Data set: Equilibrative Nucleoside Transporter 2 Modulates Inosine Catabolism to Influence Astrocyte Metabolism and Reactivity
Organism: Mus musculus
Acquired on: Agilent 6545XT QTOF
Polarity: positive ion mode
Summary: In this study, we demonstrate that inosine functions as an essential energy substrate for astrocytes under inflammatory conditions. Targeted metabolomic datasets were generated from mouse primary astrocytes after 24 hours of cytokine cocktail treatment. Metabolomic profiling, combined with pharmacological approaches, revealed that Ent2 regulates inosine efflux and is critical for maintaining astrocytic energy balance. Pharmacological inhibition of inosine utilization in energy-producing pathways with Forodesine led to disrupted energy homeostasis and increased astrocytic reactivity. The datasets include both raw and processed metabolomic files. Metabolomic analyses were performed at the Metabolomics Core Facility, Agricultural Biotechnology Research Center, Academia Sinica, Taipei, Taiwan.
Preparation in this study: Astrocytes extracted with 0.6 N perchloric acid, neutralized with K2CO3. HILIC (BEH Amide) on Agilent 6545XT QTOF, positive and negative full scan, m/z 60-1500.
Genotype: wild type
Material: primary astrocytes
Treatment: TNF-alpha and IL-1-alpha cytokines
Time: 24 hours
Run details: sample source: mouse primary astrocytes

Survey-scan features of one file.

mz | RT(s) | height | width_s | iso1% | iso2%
213.145 | 74 | 5.0e2 | 4 | - | -
491.358 | 74 | 4.9e2 | 7 | - | -
210.149 | 74 | 4.7e2 | 4 | - | -
239.127 | 74 | 4.7e2 | 6 | - | -
190.158 | 74 | 4.2e2 | 2 | - | -
240.195 | 74 | 4.1e2 | 4 | - | -
531.388 | 74 | 3.9e2 | 3 | - | -
747.811 | 74 | 3.4e2 | 3 | - | -
731.835 | 74 | 3.0e2 | 6 | - | -
134.096 | 75 | 1.2e3 | 4 | - | -
139.075 | 75 | 1.0e3 | 14 | - | -
124.111 | 75 | 8.7e2 | 4 | - | -
84.003 | 75 | 6.1e2 | 6 | - | -
55.990 | 75 | 5.7e2 | 4 | - | -
317.174 | 75 | 4.6e2 | 2 | - | -
155.107 | 75 | 4.5e2 | 42 | - | -
220.206 | 75 | 3.8e2 | 3 | - | -
228.158 | 75 | 3.5e2 | 4 | - | -
208.133 | 75 | 3.4e2 | 3 | - | -
203.976 | 75 | 3.4e2 | 5 | - | -
149.132 | 75 | 3.1e2 | 3 | - | -
185.118 | 75 | 2.9e2 | 7 | - | -
248.237 | 75 | 2.8e2 | 3 | - | -
269.136 | 75 | 2.8e2 | 3 | - | -
83.050 | 75 | 1.4e3 | 4 | - | -
288.289 | 75 | 1.3e3 | 8 | - | -
182.153 | 75 | 1.1e3 | 4 | - | -
387.101 | 75 | 1.0e3 | 4 | - | -
95.086 | 75 | 1.0e3 | 34 | - | -
178.122 | 75 | 8.5e2 | 5 | - | -
375.934 | 75 | 7.5e2 | 9 | - | -
164.107 | 75 | 6.7e2 | 5 | - | -
99.044 | 75 | 6.5e2 | 13 | - | -
248.052 | 75 | 6.5e2 | 4 | - | -
115.076 | 75 | 6.1e2 | 25 | - | -
159.059 | 75 | 5.5e2 | 5 | - | -
130.065 | 75 | 4.5e2 | 2 | - | -
139.051 | 75 | 4.4e2 | 7 | - | -
316.321 | 75 | 4.0e2 | 5 | - | -
758.219 | 75 | 3.2e2 | 4 | - | -
742.855 | 75 | 3.1e2 | 3 | - | -
223.170 | 75 | 2.9e2 | 3 | - | -
206.154 | 75 | 2.9e2 | 3 | - | -
237.195 | 76 | 1.3e3 | 5 | - | -
101.071 | 76 | 1.3e3 | 4 | - | -
167.107 | 76 | 1.2e3 | 10 | - | -
235.019 | 76 | 1.0e3 | 6 | - | -
196.134 | 76 | 9.1e2 | 3 | - | -
191.154 | 76 | 7.4e2 | 4 | - | -
198.128 | 76 | 6.9e2 | 4 | - | -
101.060 | 76 | 6.8e2 | 9 | - | -
153.091 | 76 | 6.8e2 | 6 | - | -
161.107 | 76 | 6.5e2 | 4 | - | -
180.138 | 76 | 6.2e2 | 4 | - | -
214.144 | 76 | 6.1e2 | 6 | - | -
144.081 | 76 | 4.9e2 | 3 | - | -
179.118 | 76 | 4.9e2 | 2 | - | -
166.122 | 76 | 4.8e2 | 3 | - | -
204.138 | 76 | 4.7e2 | 3 | - | -
147.091 | 76 | 4.5e2 | 3 | - | -
172.112 | 76 | 4.3e2 | 4 | - | -
346.124 | 76 | 4.3e2 | 3 | - | -
227.158 | 76 | 4.2e2 | 3 | - | -
212.164 | 76 | 4.0e2 | 4 | - | -
508.891 | 76 | 3.9e2 | 3 | - | -
105.070 | 76 | 3.0e2 | 4 | - | -
234.185 | 76 | 3.0e2 | 3 | - | -
70.029 | 76 | 1.5e3 | 4 | - | -
124.086 | 76 | 1.4e3 | 6 | - | -
88.112 | 76 | 1.4e3 | 5 | - | -
128.106 | 76 | 1.2e3 | 2 | - | -
212.143 | 76 | 1.1e3 | 5 | - | -
140.107 | 76 | 7.9e2 | 4 | - | -
109.076 | 76 | 6.9e2 | 42 | - | -
226.158 | 76 | 6.7e2 | 5 | - | -
141.091 | 76 | 6.0e2 | 9 | - | -
55.054 | 76 | 5.7e2 | 18 | - | -
198.113 | 76 | 5.4e2 | 6 | - | -
90.091 | 76 | 5.3e2 | 10 | - | -
126.091 | 76 | 4.8e2 | 4 | - | -
176.876 | 76 | 4.8e2 | 12 | - | -
238.181 | 76 | 4.8e2 | 5 | - | -
165.091 | 76 | 3.6e2 | 6 | - | -
209.116 | 76 | 3.4e2 | 6 | - | -
206.190 | 76 | 3.2e2 | 3 | - | -
281.161 | 77 | 1.5e3 | 2 | - | -
130.086 | 77 | 1.2e3 | 3 | - | -
102.091 | 77 | 1.2e3 | 5 | - | -
110.060 | 77 | 9.8e2 | 4 | - | -
113.060 | 77 | 8.0e2 | 26 | - | -
169.086 | 77 | 7.9e2 | 35 | - | -
94.065 | 77 | 7.0e2 | 6 | - | -
184.133 | 77 | 4.8e2 | 3 | - | -
156.102 | 77 | 4.6e2 | 4 | - | -
110.096 | 77 | 4.6e2 | 4 | - | -
186.113 | 77 | 4.6e2 | 2 | - | -
265.133 | 77 | 4.2e2 | 6 | - | -
252.158 | 77 | 3.5e2 | 3 | - | -
736.430 | 77 | 1.5e3 | 2 | - | -
95.060 | 77 | 1.4e3 | 2 | - | -
349.182 | 77 | 1.4e3 | 2 | - | -
197.074 | 77 | 1.3e3 | 3 | - | -
289.012 | 77 | 1.2e3 | 2 | - | -
249.135 | 77 | 9.1e2 | 3 | - | -
112.076 | 77 | 7.3e2 | 14 | - | -
467.300 | 77 | 7.1e2 | 2 | - | -
489.314 | 77 | 6.8e2 | 2 | - | -
169.133 | 77 | 6.8e2 | 2 | - | -
401.262 | 77 | 6.2e2 | 2 | - | -
183.102 | 77 | 6.2e2 | 44 | - | -
127.086 | 77 | 6.2e2 | 2 | - | -
96.045 | 77 | 5.9e2 | 5 | - | -
423.274 | 77 | 5.7e2 | 2 | - | -
555.352 | 77 | 5.7e2 | 2 | - | -
189.999 | 77 | 5.5e2 | 2 | - | -
100.113 | 77 | 5.2e2 | 3 | - | -
182.117 | 77 | 5.2e2 | 3 | - | -
158.117 | 77 | 5.0e2 | 3 | - | -
250.988 | 77 | 4.8e2 | 26 | - | -
168.103 | 77 | 4.7e2 | 5 | - | -
98.006 | 77 | 4.7e2 | 4 | - | -
295.154 | 77 | 4.5e2 | 5 | - | -
100.952 | 77 | 4.4e2 | 3 | - | -
236.165 | 77 | 4.2e2 | 4 | - | -
483.024 | 77 | 3.9e2 | 3 | - | -
95.049 | 77 | 3.0e2 | 3 | - | -
180.102 | 78 | 1.4e3 | 3 | - | -
168.065 | 78 | 1.3e3 | 2 | - | -
283.949 | 78 | 1.2e3 | 2 | - | -
82.029 | 78 | 1.1e3 | 2 | - | -
98.060 | 78 | 8.6e2 | 6 | - | -
237.135 | 78 | 8.0e2 | 2 | - | -
78.034 | 78 | 7.9e2 | 3 | - | -
329.127 | 78 | 6.2e2 | 2 | - | -
87.044 | 78 | 5.9e2 | 6 | - | -
171.988 | 78 | 5.6e2 | 2 | - | -
255.195 | 78 | 4.0e2 | 7 | - | -
166.086 | 78 | 3.9e2 | 7 | - | -
225.148 | 78 | 3.4e2 | 2 | - | -
444.402 | 78 | 2.7e2 | 6 | - | -
163.043 | 78 | 1.3e3 | 2 | - | -
173.078 | 78 | 1.2e3 | 3 | - | -
145.032 | 78 | 8.8e2 | 2 | - | -
114.055 | 78 | 8.2e2 | 7 | - | -
75.027 | 78 | 6.6e2 | 2 | - | -
113.071 | 78 | 5.7e2 | 3 | - | -
118.062 | 78 | 4.7e2 | 2 | - | -
182.190 | 79 | 1.4e3 | 3 | - | -
148.133 | 79 | 5.3e2 | 3 | - | -
285.097 | 79 | 8.7e2 | 3 | - | -
453.343 | 79 | 7.9e2 | 3 | - | -
153.091 | 79 | 5.6e2 | 35 | - | -
254.206 | 79 | 4.4e2 | 5 | - | -
199.054 | 79 | 4.3e2 | 6 | - | -
226.103 | 80 | 7.0e2 | 4 | - | -
282.191 | 80 | 5.6e2 | 4 | - | -
251.981 | 80 | 4.7e2 | 16 | - | -
105.954 | 80 | 2.9e2 | 6 | - | -
201.102 | 80 | 1.5e3 | 37 | - | -
267.146 | 80 | 7.4e2 | 4 | - | -
225.158 | 80 | 4.8e2 | 2 | - | -
316.284 | 80 | 3.6e2 | 2 | - | -
197.114 | 81 | 1.4e3 | 3 | - | -
223.977 | 81 | 9.2e2 | 12 | - | -
251.126 | 81 | 5.3e2 | 7 | - | -
184.144 | 81 | 4.9e2 | 5 | - | -
179.107 | 81 | 2.6e2 | 4 | - | -
100.040 | 81 | 1.3e3 | 7 | - | -
171.101 | 81 | 3.4e2 | 7 | - | -
118.122 | 81 | 3.1e2 | 10 | - | -
193.123 | 81 | 2.7e2 | 3 | - | -
114.092 | 82 | 1.1e3 | 11 | - | -
606.368 | 82 | 7.3e2 | 4 | 58 | -
109.064 | 82 | 6.8e2 | 5 | - | -
146.081 | 82 | 6.0e2 | 6 | - | -
628.380 | 82 | 5.3e2 | 4 | 60 | -
540.328 | 82 | 4.7e2 | 6 | - | -
694.420 | 82 | 3.1e2 | 3 | - | -
650.895 | 82 | 2.8e2 | 2 | - | -
584.356 | 82 | 6.4e2 | 4 | 61 | -
562.342 | 82 | 6.3e2 | 5 | 47 | -
206.102 | 82 | 5.6e2 | 5 | - | -
318.939 | 82 | 2.9e2 | 7 | - | -
97.065 | 83 | 1.2e3 | 36 | - | -
227.165 | 83 | 1.2e3 | 3 | - | -
208.170 | 83 | 9.3e2 | 3 | - | -
144.065 | 83 | 7.0e2 | 6 | - | -
209.154 | 83 | 5.5e2 | 5 | - | -
518.317 | 83 | 4.9e2 | 3 | - | -
123.117 | 83 | 4.7e2 | 36 | - | -
181.160 | 83 | 4.1e2 | 3 | - | -
122.081 | 83 | 1.2e3 | 7 | - | -
143.117 | 83 | 7.7e2 | 35 | - | -
163.148 | 83 | 4.7e2 | 3 | - | -
211.133 | 83 | 3.9e2 | 35 | - | -
276.977 | 84 | 8.0e2 | 6 | - | -
241.002 | 84 | 3.7e2 | 8 | - | -
213.103 | 84 | 6.8e2 | 20 | - | -
137.097 | 85 | 4.8e2 | 8 | - | -
116.071 | 85 | 4.3e2 | 11 | - | -
105.071 | 85 | 3.8e2 | 6 | - | -
74.060 | 86 | 9.5e2 | 9 | - | -
88.076 | 86 | 7.7e2 | 14 | - | -
124.025 | 86 | 5.2e2 | 40 | - | -
288.216 | 86 | 4.2e2 | 4 | - | -
172.133 | 86 | 3.6e2 | 9 | - | -
211.119 | 87 | 5.4e2 | 5 | - | -
227.127 | 87 | 4.2e2 | 24 | - | -
449.358 | 87 | 3.8e2 | 21 | - | -
195.100 | 87 | 3.7e2 | 8 | - | -
413.265 | 87 | 3.5e2 | 14 | - | -
296.243 | 87 | 3.0e2 | 4 | - | -
308.139 | 87 | 4.9e2 | 7 | - | -
184.179 | 87 | 3.5e2 | 4 | - | -
84.974 | 87 | 2.8e2 | 3 | - | -
212.165 | 88 | 1.3e3 | 4 | - | -
368.016 | 88 | 8.9e2 | 7 | - | -
155.070 | 88 | 5.3e2 | 47 | - | -
108.080 | 88 | 2.8e2 | 6 | - | -
252.157 | 88 | 7.4e2 | 5 | - | -
225.131 | 88 | 4.7e2 | 16 | - | -
135.081 | 88 | 3.9e2 | 12 | - | -
193.122 | 88 | 2.8e2 | 8 | - | -
336.974 | 89 | 3.9e2 | 5 | - | -
283.949 | 89 | 1.2e3 | 6 | - | -
137.097 | 89 | 4.9e2 | 11 | - | -
447.344 | 89 | 4.4e2 | 21 | - | -
83.050 | 89 | 3.7e2 | 6 | - | -
154.085 | 89 | 2.9e2 | 3 | - | -
102.091 | 90 | 3.5e2 | 9 | - | -
141.065 | 90 | 3.2e2 | 11 | - | -
165.091 | 90 | 3.1e2 | 9 | - | -
286.994 | 90 | 3.5e2 | 4 | - | -
279.080 | 90 | 3.4e2 | 3 | - | -
153.102 | 90 | 2.6e2 | 5 | - | -
106.087 | 90 | 2.5e2 | 3 | - | -
263.012 | 91 | 7.9e2 | 5 | - | -
241.030 | 91 | 6.4e2 | 6 | - | -
141.091 | 91 | 4.3e2 | 29 | - | -
231.170 | 91 | 3.1e2 | 5 | - | -
300.968 | 91 | 1.0e3 | 8 | - | -
215.978 | 91 | 5.7e2 | 7 | - | -
467.246 | 91 | 4.4e2 | 5 | - | -
157.086 | 91 | 4.2e2 | 19 | - | -
99.054 | 91 | 3.5e2 | 2 | - | -
185.118 | 91 | 3.0e2 | 6 | - | -
169.132 | 91 | 2.9e2 | 5 | - | -
239.222 | 91 | 2.6e2 | 9 | - | -
104.071 | 92 | 1.3e3 | 18 | - | -
85.028 | 92 | 4.4e2 | 8 | - | -
327.179 | 92 | 4.6e2 | 12 | - | -
111.044 | 92 | 4.4e2 | 27 | - | -
85.910 | 92 | 4.1e2 | 58 | - | -
120.055 | 92 | 3.9e2 | 4 | - | -
247.020 | 93 | 4.4e2 | 7 | - | -
199.192 | 93 | 4.2e2 | 22 | - | -
306.976 | 93 | 4.2e2 | 6 | - | -
184.180 | 93 | 3.8e2 | 21 | - | -
170.081 | 93 | 3.3e2 | 4 | - | -
151.114 | 93 | 3.0e2 | 4 | - | -
255.195 | 93 | 2.9e2 | 12 | - | -
213.032 | 94 | 1.0e3 | 6 | - | -
421.328 | 94 | 6.1e2 | 35 | - | -
166.086 | 94 | 4.4e2 | 15 | - | -
198.149 | 95 | 6.6e2 | 8 | - | -
80.050 | 96 | 9.2e2 | 10 | - | -
128.125 | 96 | 3.2e2 | 3 | - | -
151.058 | 96 | 3.2e2 | 6 | - | -
70.066 | 96 | 5.5e2 | 26 | - | -
208.100 | 96 | 4.0e2 | 7 | - | -
160.901 | 97 | 7.8e2 | 33 | - | -
113.115 | 97 | 3.6e2 | 9 | - | -
84.045 | 97 | 1.1e3 | 13 | - | -
245.095 | 97 | 3.9e2 | 8 | - | -
444.402 | 97 | 3.1e2 | 8 | - | -
350.028 | 98 | 5.2e2 | 8 | - | -
253.142 | 98 | 2.5e2 | 3 | - | -
203.049 | 98 | 5.0e2 | 6 | - | -
149.082 | 98 | 4.2e2 | 8 | - | -
122.060 | 98 | 3.1e2 | 5 | - | -
83.085 | 98 | 3.0e2 | 4 | - | -
82.065 | 100 | 1.5e3 | 12 | - | -
168.065 | 100 | 9.6e2 | 11 | - | -
195.138 | 100 | 5.2e2 | 33 | - | -
526.337 | 100 | 3.8e2 | 8 | - | -
296.243 | 100 | 2.8e2 | 3 | - | -
560.415 | 100 | 3.4e2 | 6 | - | -
82.040 | 101 | 3.7e2 | 6 | - | -
134.060 | 101 | 2.6e2 | 7 | - | -
251.982 | 101 | 4.8e2 | 19 | - | -
250.891 | 101 | 3.2e2 | 11 | - | -
94.040 | 102 | 1.4e3 | 9 | - | -
200.037 | 102 | 1.0e3 | 11 | - | -
157.169 | 102 | 5.4e2 | 36 | - | -
235.020 | 102 | 9.3e2 | 10 | - | -
241.003 | 102 | 5.0e2 | 17 | - | -
213.068 | 102 | 3.2e2 | 9 | - | -
142.141 | 103 | 3.2e2 | 11 | - | -
178.134 | 104 | 1.1e3 | 15 | - | -
153.073 | 104 | 7.7e2 | 13 | - | -
137.096 | 104 | 4.6e2 | 3 | - | -
144.012 | 104 | 4.4e2 | 15 | - | -
193.121 | 104 | 3.0e2 | 4 | - | -
169.133 | 105 | 3.7e2 | 17 | - | -
196.169 | 106 | 4.0e2 | 20 | - | -
88.076 | 106 | 3.3e2 | 9 | - | -
225.132 | 106 | 4.3e2 | 19 | - | -
197.103 | 106 | 4.3e2 | 5 | - | -
132.102 | 106 | 4.1e2 | 6 | - | -
196.082 | 107 | 7.8e2 | 9 | - | -
88.022 | 107 | 2.3e2 | 4 | - | -
124.076 | 108 | 1.0e3 | 16 | - | -
195.122 | 108 | 6.2e2 | 21 | - | -
108.080 | 108 | 4.8e2 | 22 | - | -
317.200 | 108 | 4.5e2 | 4 | - | -
112.095 | 108 | 3.9e2 | 24 | - | -
202.105 | 108 | 3.8e2 | 8 | - | -
227.127 | 108 | 3.8e2 | 7 | - | -
416.969 | 108 | 3.6e2 | 5 | - | -
265.003 | 108 | 3.3e2 | 16 | - | -
449.358 | 108 | 3.3e2 | 6 | - | -
103.955 | 109 | 1.1e3 | 17 | - | -
269.106 | 109 | 8.6e2 | 12 | - | -
228.192 | 109 | 6.1e2 | 33 | - | -
248.064 | 109 | 4.3e2 | 7 | - | -
239.222 | 109 | 4.1e2 | 10 | - | -
180.102 | 109 | 3.7e2 | 10 | - | -
105.954 | 110 | 5.3e2 | 17 | - | -
172.181 | 110 | 3.1e2 | 3 | - | -
101.108 | 110 | 3.9e2 | 8 | - | -
339.141 | 110 | 3.8e2 | 8 | - | -
96.045 | 110 | 3.7e2 | 3 | - | -
239.128 | 110 | 3.5e2 | 5 | - | -
185.127 | 110 | 3.0e2 | 3 | - | -
156.113 | 110 | 3.0e2 | 3 | - | -
157.086 | 110 | 2.5e2 | 6 | - | -
93.044 | 111 | 8.6e2 | 9 | - | -
196.144 | 111 | 7.7e2 | 23 | - | -
110.096 | 111 | 7.2e2 | 25 | - | -
198.196 | 111 | 6.6e2 | 11 | - | -
96.081 | 111 | 6.4e2 | 22 | - | -
247.074 | 111 | 5.8e2 | 12 | - | -
222.113 | 111 | 5.8e2 | 36 | - | -
370.106 | 111 | 5.0e2 | 12 | - | -
296.243 | 111 | 3.7e2 | 8 | - | -
103.086 | 111 | 1.5e3 | 7 | - | -
139.051 | 111 | 1.2e3 | 11 | - | -
118.122 | 111 | 8.6e2 | 6 | - | -
100.113 | 111 | 7.2e2 | 6 | - | -
143.154 | 111 | 4.4e2 | 10 | - | -
175.001 | 111 | 3.3e2 | 5 | - | -
85.028 | 111 | 3.0e2 | 3 | - | -
376.183 | 112 | 6.6e2 | 4 | - | -
189.073 | 112 | 3.6e2 | 4 | - | -
95.024 | 112 | 3.0e2 | 4 | - | -
239.015 | 112 | 1.2e3 | 9 | - | -
253.061 | 112 | 7.7e2 | 3 | - | -
157.134 | 112 | 4.9e2 | 5 | - | -
290.122 | 112 | 4.9e2 | 6 | - | -
299.015 | 112 | 4.5e2 | 3 | - | -
240.101 | 112 | 4.3e2 | 5 | - | -
88.021 | 112 | 4.0e2 | 3 | - | -
485.429 | 112 | 2.8e2 | 5 | - | -
98.919 | 112 | 2.8e2 | 2 | - | -
80.948 | 113 | 9.8e2 | 3 | - | -
83.085 | 113 | 6.7e2 | 6 | - | -
96.922 | 113 | 6.7e2 | 2 | - | -
330.057 | 113 | 5.8e2 | 5 | - | -
120.020 | 113 | 4.2e2 | 4 | - | -
250.987 | 113 | 4.0e2 | 8 | - | -
102.091 | 113 | 3.4e2 | 5 | - | -
130.032 | 113 | 3.0e2 | 2 | - | -
272.186 | 113 | 1.1e3 | 6 | - | -
213.069 | 113 | 1.1e3 | 4 | - | -
85.051 | 113 | 1.1e3 | 4 | - | -
128.072 | 113 | 8.2e2 | 6 | - | -
129.102 | 113 | 7.9e2 | 42 | - | -
185.165 | 113 | 7.1e2 | 5 | - | -
116.053 | 113 | 5.4e2 | 10 | - | -
207.026 | 113 | 4.6e2 | 2 | - | -
158.027 | 113 | 4.1e2 | 8 | - | -
226.180 | 113 | 4.0e2 | 6 | - | -
182.081 | 113 | 3.3e2 | 2 | - | -
444.403 | 113 | 2.9e2 | 3 | - | -
399.347 | 114 | 1.1e3 | 6 | 23 | -
91.054 | 114 | 1.1e3 | 6 | - | -
118.065 | 114 | 9.6e2 | 4 | - | -
244.011 | 114 | 9.2e2 | 6 | - | -
165.010 | 114 | 9.0e2 | 3 | - | -
112.895 | 114 | 8.9e2 | 3 | - | -
181.999 | 114 | 8.1e2 | 2 | - | -
159.059 | 114 | 7.6e2 | 4 | - | -
183.996 | 114 | 6.1e2 | 4 | - | -
225.035 | 114 | 6.0e2 | 4 | - | -
166.086 | 114 | 4.8e2 | 11 | - | -
99.055 | 114 | 4.6e2 | 2 | - | -
184.063 | 114 | 4.1e2 | 2 | - | -
246.008 | 114 | 2.7e2 | 3 | - | -
713.065 | 114 | 1.3e3 | 4 | - | -
711.067 | 114 | 9.6e2 | 4 | - | -
